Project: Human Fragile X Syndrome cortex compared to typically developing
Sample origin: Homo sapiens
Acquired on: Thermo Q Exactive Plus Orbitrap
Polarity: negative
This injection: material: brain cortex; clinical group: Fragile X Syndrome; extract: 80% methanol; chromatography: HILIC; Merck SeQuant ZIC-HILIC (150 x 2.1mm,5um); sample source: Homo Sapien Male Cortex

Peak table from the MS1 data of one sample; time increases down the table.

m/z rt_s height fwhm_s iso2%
186.078 230 1.1e5 42 -
80.964 230 1.1e5 42 -
175.062 230 9.7e4 32 -
149.046 230 8.9e4 32 -
189.077 230 8.6e4 32 -
146.071 230 8.0e4 23 -
160.051 230 5.6e4 13 -
156.056 230 4.9e4 10 -
190.073 230 4.8e4 6 -
119.060 230 4.8e4 30 -
216.089 230 4.7e4 16 -
119.024 230 4.4e4 29 -
200.093 230 4.2e4 7 -
116.024 230 4.1e4 22 -
108.055 230 3.8e4 12 -
158.071 230 3.6e4 12 -
174.066 230 3.3e4 10 -
133.059 230 3.3e4 32 -
135.067 230 3.2e4 10 -
251.104 231 2.1e5 54 -
188.111 234 4.5e4 52 -
292.131 234 3.2e4 73 -
151.011 236 3.5e4 12 -
112.039 237 3.6e4 19 -
83.024 239 3.0e5 14 -
131.035 239 2.4e5 7 -
118.040 239 1.9e5 9 -
148.051 239 1.7e5 17 -
93.008 239 6.6e4 43 -
146.035 239 6.4e4 7 -
225.088 239 6.0e4 35 -
210.078 239 5.0e4 28 -
135.055 239 4.0e4 41 -
115.075 240 1.8e5 6 -
219.081 240 4.0e4 45 -
136.990 240 3.5e4 22 -
233.060 242 5.3e4 29 -
288.157 243 4.7e4 46 -
604.035 243 4.6e4 20 -
115.075 245 2.1e5 4 -
234.077 245 8.6e4 26 -
318.167 245 5.8e4 38 -
155.070 245 4.4e4 20 -
288.072 245 3.4e4 22 -
252.088 246 2.8e5 32 -
204.066 246 4.6e4 14 -
90.008 247 1.9e5 7 -
91.029 247 1.5e5 7 -
267.146 247 1.1e5 36 -
603.785 247 4.3e4 21 -
218.122 249 8.6e4 35 -
278.115 249 8.1e4 41 -
115.039 249 6.2e4 139 -
161.045 249 5.2e4 98 -
162.022 249 3.4e4 29 -
124.039 250 3.7e4 98 -
207.077 250 3.7e4 16 -
135.030 252 7.1e4 26 -
249.063 252 2.6e5 19 -
132.011 253 2.5e5 13 -
96.044 253 1.2e5 32 -
218.113 253 7.1e4 19 -
330.137 253 5.7e4 17 -
215.073 253 4.0e4 16 -
258.146 256 2.7e5 32 -
174.022 256 1.5e5 22 -
255.099 256 5.6e4 18 -
436.230 256 3.7e4 30 -
126.091 256 3.4e4 14 -
131.035 259 8.7e4 7 -
238.108 259 6.0e4 106 -
143.045 259 5.1e4 36 -
249.091 259 4.3e4 23 -
430.127 259 3.5e4 19 -
102.055 260 3.4e5 7 -
87.007 260 2.9e5 14 -
218.114 260 8.4e4 12 -
191.029 260 4.4e4 23 -
322.077 262 2.7e5 45 -
110.974 262 2.4e5 6 -
400.055 262 1.3e5 42 -
221.093 262 9.3e4 16 -
218.094 262 8.4e4 14 -
321.081 262 7.8e4 43 -
226.089 262 5.2e4 35 -
399.058 262 4.4e4 36 -
128.034 263 2.6e5 23 -
71.012 263 1.3e5 10 -
236.093 263 6.9e4 31 -
135.049 263 6.9e4 38 -
218.089 263 4.2e4 6 -
211.016 263 4.1e4 23 -
285.103 263 3.8e4 14 -
130.086 265 3.2e5 103 -
73.028 265 9.9e4 20 -
111.055 265 8.1e4 36 -
549.174 265 5.0e4 30 -
213.186 265 4.9e4 175 -
104.016 265 4.5e4 16 -
210.088 265 4.4e4 27 -
